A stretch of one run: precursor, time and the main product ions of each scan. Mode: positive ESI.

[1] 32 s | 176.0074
strong (>30%): 86.004 95.007
medium (5-30%): 76.996 86.991 95.998 97.995 103.988 104.011 109.014 116.004 125.009
weak (<5%): 87.989 96.117 97.010 102.951 107.000 109.984

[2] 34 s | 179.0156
strong (>30%): 101.002
medium (5-30%): 97.004 110.007 140.007 140.961 142.938 143.010 159.004

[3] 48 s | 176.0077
strong (>30%): 86.001 95.008 116.005
medium (5-30%): 76.997 77.990 78.924 86.991 87.995 96.000 104.012 105.011 108.995 146.008
weak (<5%): 78.062 106.997 109.986 120.961 125.012 156.983

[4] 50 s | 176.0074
strong (>30%): 86.002 95.008 116.004
medium (5-30%): 77.981 81.991 86.990 87.996 96.003 99.004 104.012 106.998 107.101 125.010 146.004
weak (<5%): 79.004 103.914 107.988 136.959 138.146

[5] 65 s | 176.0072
strong (>30%): 86.003 95.008 104.014 116.007
medium (5-30%): 76.998 86.991 87.969 87.994 96.004 98.017 106.999 125.011 146.006
weak (<5%): 77.995 80.980 113.017

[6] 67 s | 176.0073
strong (>30%): 86.003 95.009 104.015
medium (5-30%): 85.910 88.000 96.002 107.001 116.006 116.999 125.007 146.007
weak (<5%): 71.044 77.985 108.101 118.947 118.992

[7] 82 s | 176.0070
strong (>30%): 95.009
medium (5-30%): 76.995 78.995 86.003 86.997 96.005 104.011 107.003 116.005 146.006
weak (<5%): 78.984 86.073 87.116 87.973 117.005 118.992

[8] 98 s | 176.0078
strong (>30%): 86.003 95.008 104.015
medium (5-30%): 77.000 77.985 86.992 95.996 96.006 101.932 116.003 117.006 124.984 125.010
weak (<5%): 71.989 105.011 137.004 155.011

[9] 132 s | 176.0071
strong (>30%): 86.004 95.009 104.014
medium (5-30%): 76.996 86.994 97.000 116.005 125.009
weak (<5%): 77.974 77.988 86.047 94.951 95.995 96.009 99.987 104.993 107.001 107.971 113.021 117.909 136.999

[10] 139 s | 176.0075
strong (>30%): 86.002 95.009
medium (5-30%): 77.989 86.993 96.000 99.000 104.015 107.001 116.003 125.010 146.007
weak (<5%): 76.998 88.994 117.005 119.924 120.001

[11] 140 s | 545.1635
strong (>30%): 203.034 305.102
medium (5-30%): 159.045 201.018 202.024 204.040 287.093 306.103
weak (<5%): 85.029 288.095

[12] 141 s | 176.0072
strong (>30%): 86.003 95.009
medium (5-30%): 76.998 77.986 86.996 96.005 99.006 104.014 107.001 116.006 125.012
weak (<5%): 72.007 73.979 87.038 95.129 96.109 97.997 105.002 107.133 116.998 141.037

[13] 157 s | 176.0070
strong (>30%): 86.003 95.009
medium (5-30%): 76.998 86.993 96.003 104.010 116.005 146.009
weak (<5%): 86.042 125.010 137.002

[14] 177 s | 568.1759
strong (>30%): 179.070
medium (5-30%): 151.037 180.072

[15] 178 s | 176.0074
strong (>30%): 86.002 95.009 104.014
medium (5-30%): 86.993 95.997 106.995 116.005 125.009 146.009
weak (<5%): 76.997 77.988 78.991 86.045 88.100 97.007 107.992 109.986 118.993 124.984

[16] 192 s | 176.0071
strong (>30%): 86.003 95.009
medium (5-30%): 76.997 77.979 96.000 104.015 106.999 116.004 125.010
weak (<5%): 81.977 86.948 87.926 108.997

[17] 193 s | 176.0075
strong (>30%): 86.003 95.009 104.014 116.005
medium (5-30%): 75.936 77.000 86.996 95.998 96.997 107.002 116.996 125.010 137.003 146.007
weak (<5%): 85.979 86.083 94.912 97.049 97.994 98.985 109.987 161.992

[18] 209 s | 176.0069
strong (>30%): 86.002 95.009 104.013 116.006
medium (5-30%): 77.001 86.990 107.141 117.997 125.009 137.000 146.006
weak (<5%): 77.985 95.999 96.994 99.002 107.000 108.993 109.989 118.992

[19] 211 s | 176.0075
strong (>30%): 86.003 95.009 104.014
medium (5-30%): 77.000 77.987 86.991 105.016 116.004 125.011
weak (<5%): 85.938 86.088 93.017 95.997 98.966 107.001 118.945 138.963

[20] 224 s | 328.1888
strong (>30%): 135.045 187.078 328.192
medium (5-30%): 72.044 91.055 96.043 98.064 103.055 105.040 105.070 115.055 117.066 121.029 128.061 129.068 131.044 131.087 132.050 151.109 155.886 157.066 159.046 165.067 183.080 185.054 190.926 197.094 213.090
weak (<5%): 121.060 130.980 133.067 155.085 177.844 187.049 227.105 250.214

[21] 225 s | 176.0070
strong (>30%): 95.009
medium (5-30%): 77.983 78.992 86.004 86.994 87.997 96.009 104.015 107.002 116.006 125.011 130.023 158.095
weak (<5%): 76.998 79.025 97.956 146.005

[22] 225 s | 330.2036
strong (>30%): 135.044
medium (5-30%): 77.037 105.044 107.085 122.058 123.043 126.094 129.071 130.078 135.080 136.047 148.055 154.126 156.137 162.062 171.120 175.081 180.169 201.087 208.172 239.105
weak (<5%): 124.101 185.060

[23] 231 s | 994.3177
strong (>30%): 105.033 367.119
medium (5-30%): 95.050 106.036 123.045 245.081 368.118 511.140 512.143
weak (<5%): 506.178

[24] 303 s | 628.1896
strong (>30%): 73.046 223.063 225.043 285.007 299.059 355.071 356.070 371.097
medium (5-30%): 74.049 149.044 167.058 207.032 224.062 226.042 227.041 266.994 268.976 281.051 282.047 283.033 286.011 297.083 300.054 301.058 341.018 345.972 359.025 372.104 373.096 429.082 445.115
weak (<5%): 224.818 268.001 287.008 303.024 360.028

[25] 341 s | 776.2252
strong (>30%): 223.064 225.043 285.010 299.063 355.070 359.030 371.100
medium (5-30%): 73.047 91.057 147.065 149.044 167.055 207.032 224.067 226.043 267.002 281.048 283.033 286.011 287.009 297.082 298.089 300.061 301.062 341.013 343.000 356.071 372.103 415.037 429.093 430.090 445.118 446.121 503.111 504.107 519.149

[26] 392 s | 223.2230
strong (>30%): 150.134
medium (5-30%): 91.053 92.057 93.070 94.073 96.092 105.044 105.074 107.084 108.088 108.961 109.099 120.065 124.120 149.134 206.195
weak (<5%): 124.937 192.948

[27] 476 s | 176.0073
strong (>30%): 86.004 95.009 104.014
medium (5-30%): 76.997 77.988 86.994 95.997 107.001 116.005 125.011 146.009
weak (<5%): 117.997

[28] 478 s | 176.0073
strong (>30%): 86.003 95.009
medium (5-30%): 86.994 95.999 104.014 105.015 107.000 116.006 125.011 146.007
weak (<5%): 77.989 97.000 116.994 137.002

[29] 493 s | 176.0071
strong (>30%): 86.002 95.009 104.013
medium (5-30%): 77.000 77.989 86.994 98.897 108.995 116.006 117.990 125.009 129.007 137.004 146.007
weak (<5%): 87.994 94.969 95.115 98.988 100.979 112.121

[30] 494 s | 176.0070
strong (>30%): 86.003 95.010 104.014
medium (5-30%): 77.000 86.994 87.999 96.000 107.986 108.995 116.006 125.009 146.006
weak (<5%): 81.995 85.953 96.974 97.002 100.037 100.981 106.998 108.010

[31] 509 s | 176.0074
strong (>30%): 95.008
medium (5-30%): 76.999 77.987 86.002 88.000 102.952 104.015 107.987 116.003 125.011
weak (<5%): 73.980 87.004 89.979 95.989 106.997 116.994

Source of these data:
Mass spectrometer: Maxis II HD Bruker q-TOF
Run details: run type: standard; material: methyl 2-[(3-formamido-2-hydroxybenzoyl)amino]-3-hydroxybutanoate
Project: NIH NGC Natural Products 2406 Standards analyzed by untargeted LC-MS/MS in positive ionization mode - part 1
